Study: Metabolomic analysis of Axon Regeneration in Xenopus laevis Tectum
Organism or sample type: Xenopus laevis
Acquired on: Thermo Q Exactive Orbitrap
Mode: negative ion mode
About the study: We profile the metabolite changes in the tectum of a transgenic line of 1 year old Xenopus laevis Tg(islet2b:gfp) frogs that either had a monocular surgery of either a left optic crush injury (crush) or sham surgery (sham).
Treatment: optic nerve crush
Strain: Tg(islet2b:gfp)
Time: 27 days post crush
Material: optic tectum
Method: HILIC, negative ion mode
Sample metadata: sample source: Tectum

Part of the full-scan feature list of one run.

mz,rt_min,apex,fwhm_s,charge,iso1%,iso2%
182.810,2.52,2.3e3,13,-,-,-
346.187,2.52,2.2e3,32,-,-,-
163.907,2.52,2.2e3,9,-,-,-
311.956,2.52,1.8e3,4,-,-,-
137.008,2.54,4.6e4,4,-,-,-
128.959,2.54,4.5e4,5,-,-,-
139.001,2.54,3.4e4,9,-,-,-
170.870,2.54,3.2e4,8,-,-,-
248.961,2.54,3.0e4,4,-,-,-
180.899,2.54,2.7e4,7,-,-,-
148.007,2.54,2.6e4,7,-,-,-
158.846,2.54,2.4e4,7,-,-,-
198.808,2.54,2.2e4,12,-,-,-
135.970,2.54,2.0e4,7,-,-,-
257.819,2.54,1.8e4,7,-,-,-
129.975,2.54,1.8e4,4,-,-,-
255.822,2.54,1.7e4,7,-,-,-
196.811,2.54,1.7e4,12,1,12,-
178.815,2.54,1.7e4,13,-,-,-
316.948,2.54,1.4e4,4,-,-,-
189.931,2.54,1.4e4,5,-,-,-
298.943,2.54,1.3e4,28,-,-,-
173.084,2.54,1.3e4,9,1,15,-
224.803,2.54,1.3e4,8,-,-,-
196.947,2.54,1.3e4,5,-,-,-
144.894,2.54,1.2e4,54,-,-,-
325.185,2.54,1.1e4,4,-,-,-
132.869,2.54,1.1e4,6,-,-,-
178.880,2.54,1.1e4,36,-,-,-
146.938,2.54,1.1e4,4,-,-,-
166.832,2.54,1.0e4,8,-,-,-
231.932,2.54,9.9e3,8,-,-,-
182.896,2.54,9.9e3,7,-,-,-
138.005,2.54,9.8e3,18,-,-,-
383.158,2.54,8.9e3,7,-,-,-
264.935,2.54,8.5e3,4,-,-,-
311.169,2.54,8.4e3,5,-,-,-
235.926,2.54,8.3e3,8,-,-,-
172.091,2.54,8.2e3,9,-,-,-
192.928,2.54,8.0e3,8,-,-,-
191.855,2.54,7.6e3,8,-,-,-
172.083,2.54,7.5e3,8,-,-,-
174.094,2.54,7.1e3,15,-,-,-
258.916,2.54,7.0e3,7,-,-,-
126.880,2.54,6.8e3,4,-,-,-
152.925,2.54,6.7e3,12,-,-,-
179.902,2.54,6.3e3,8,-,-,-
236.096,2.54,6.3e3,8,-,-,-
172.091,2.54,6.2e3,14,-,-,-
170.944,2.54,6.2e3,5,-,-,-
384.936,2.54,6.1e3,4,-,-,-
382.164,2.54,5.8e3,8,-,-,-
226.801,2.54,5.7e3,8,-,-,-
185.865,2.54,5.6e3,14,-,-,-
197.813,2.54,5.5e3,14,-,-,-
214.880,2.54,5.4e3,8,-,-,-
339.200,2.54,5.2e3,4,-,-,-
121.003,2.54,4.7e3,14,-,-,-
203.844,2.54,4.1e3,8,-,-,-
146.907,2.54,4.1e3,15,-,-,-
238.932,2.54,3.9e3,7,-,-,-
400.910,2.54,3.7e3,8,-,-,-
154.923,2.54,3.5e3,12,-,-,-
174.864,2.54,3.5e3,7,-,-,-
207.918,2.54,3.4e3,6,-,-,-
165.902,2.54,3.3e3,19,-,-,-
146.965,2.54,3.2e3,6,-,-,-
452.924,2.54,3.2e3,3,-,-,-
118.930,2.54,3.1e3,8,-,-,-
336.859,2.54,3.1e3,13,-,-,-
150.941,2.54,3.0e3,6,-,-,-
234.762,2.54,2.8e3,5,-,-,-
468.897,2.54,2.5e3,5,-,-,-
159.859,2.54,2.4e3,8,-,-,-
257.047,2.54,2.4e3,9,-,-,-
115.003,2.54,2.3e3,7,-,-,-
252.014,2.54,1.9e3,10,-,-,-
595.326,2.54,1.8e3,28,-,-,-
110.933,2.54,1.8e3,13,-,-,-
140.912,2.54,1.8e3,8,-,-,-
219.090,2.54,1.8e3,15,-,-,-
158.870,2.56,9.2e3,41,-,-,-
197.803,2.56,5.3e3,27,-,-,-
87.719,2.56,2.2e3,39,-,-,-
325.834,2.56,1.9e3,9,-,-,-
84.950,2.58,3.6e4,9,-,-,-
142.896,2.58,2.5e4,8,-,-,-
144.991,2.58,2.1e4,12,-,-,-
167.836,2.58,2.0e4,23,-,-,-
194.988,2.58,1.9e4,8,-,-,-
164.004,2.58,1.4e4,15,-,-,-
258.985,2.58,1.3e4,20,-,-,-
98.906,2.58,7.1e3,9,-,-,-
100.904,2.58,4.9e3,32,-,-,-
105.018,2.58,4.6e3,10,-,-,-
160.868,2.58,3.3e3,54,-,-,-
239.793,2.58,2.2e3,28,-,-,-
315.734,2.58,2.1e3,19,-,-,-
102.901,2.58,2.0e3,14,-,-,-
141.894,2.58,2.0e3,15,-,-,-
